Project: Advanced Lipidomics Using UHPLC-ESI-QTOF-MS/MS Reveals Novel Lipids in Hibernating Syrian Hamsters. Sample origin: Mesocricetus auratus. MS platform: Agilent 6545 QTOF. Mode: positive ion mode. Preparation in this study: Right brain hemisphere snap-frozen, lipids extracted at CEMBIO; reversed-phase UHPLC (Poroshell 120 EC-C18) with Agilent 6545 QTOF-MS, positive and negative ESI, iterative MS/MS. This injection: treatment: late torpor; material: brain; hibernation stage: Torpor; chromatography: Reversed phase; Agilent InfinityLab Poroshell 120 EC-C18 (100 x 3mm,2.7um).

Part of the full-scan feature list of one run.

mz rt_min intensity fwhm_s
542.427 15.25 5.0e2 56
157.975 15.25 4.9e2 12
306.306 15.25 4.7e2 22
372.347 15.25 4.4e2 11
797.017 15.27 4.9e2 27
837.799 15.29 7.9e2 10
214.983 15.29 5.7e2 24
620.954 15.29 4.5e2 11
726.997 15.30 5.2e2 12
824.517 15.30 5.2e2 7
550.628 15.30 4.9e2 10
715.010 15.30 4.5e2 20
617.005 15.32 6.1e2 29
737.541 15.32 5.6e2 93
401.348 15.34 1.2e3 362
453.165 15.34 5.4e2 74
538.948 15.34 5.3e2 37
277.147 15.34 4.4e2 21
192.138 15.35 7.2e2 96
440.358 15.35 7.1e2 79
415.272 15.35 7.0e2 25
393.297 15.35 6.5e2 83
436.385 15.35 6.2e2 35
528.430 15.35 5.1e2 6
458.326 15.35 5.0e2 21
351.036 15.35 4.5e2 8
224.211 15.35 4.5e2 7
705.015 15.37 6.6e2 268
124.086 15.37 5.1e2 22
604.979 15.37 5.0e2 4
400.378 15.37 4.4e2 6
1037.907 15.39 7.4e2 29
177.014 15.39 6.6e2 133
477.030 15.39 5.9e2 101
343.131 15.39 5.0e2 17
298.962 15.39 4.9e2 31
697.652 15.39 4.7e2 9
404.364 15.39 4.5e2 8
624.618 15.39 4.5e2 9
606.459 15.39 4.4e2 9
283.175 15.40 2.9e3 468
962.957 15.40 7.2e2 10
950.896 15.40 5.3e2 75
457.289 15.40 4.4e2 23
309.228 15.42 7.2e2 33
379.281 15.42 7.1e2 40
144.102 15.42 6.6e2 24
558.438 15.42 6.3e2 121
838.769 15.42 4.6e2 16
632.995 15.42 4.5e2 27
366.996 15.44 8.7e2 227
465.388 15.44 7.4e2 24
586.462 15.44 6.6e2 104
571.429 15.44 6.3e2 22
550.989 15.44 5.6e2 102
823.750 15.44 5.5e2 37
195.186 15.44 4.4e2 9
157.140 15.45 1.4e3 383
383.027 15.45 6.9e2 64
807.790 15.45 6.7e2 9
184.133 15.45 6.2e2 44
523.428 15.45 5.3e2 12
116.053 15.45 5.3e2 9
172.132 15.45 5.2e2 13
416.372 15.45 5.0e2 7
213.045 15.47 1.3e3 348
882.567 15.49 7.6e2 301
334.222 15.49 7.2e2 9
120.984 15.49 5.8e2 82
320.294 15.49 5.7e2 18
229.003 15.49 5.7e2 12
355.033 15.50 6.9e2 172
361.365 15.50 5.4e2 16
715.012 15.50 5.3e2 10
107.071 15.50 5.0e2 8
128.126 15.52 1.2e3 11
651.645 15.52 4.7e2 7
270.315 15.54 6.2e2 26
103.955 15.54 5.0e2 23
284.179 15.54 4.9e2 24
784.980 15.55 9.8e2 337
361.223 15.55 5.9e2 51
333.299 15.55 5.7e2 82
617.006 15.55 5.1e2 32
887.749 15.55 4.8e2 14
933.860 15.57 8.6e2 20
101.060 15.57 5.2e2 36
358.368 15.57 5.2e2 18
616.464 15.57 5.1e2 15
242.006 15.59 1.1e3 259
428.376 15.59 9.9e2 348
162.112 15.59 7.1e2 99
960.882 15.59 5.8e2 23
494.566 15.59 4.8e2 31
358.207 15.59 4.7e2 7
550.628 15.60 6.9e2 82
400.379 15.60 5.2e2 10
907.843 15.62 2.7e3 20
627.491 15.62 4.7e2 7
344.228 15.64 2.8e3 504
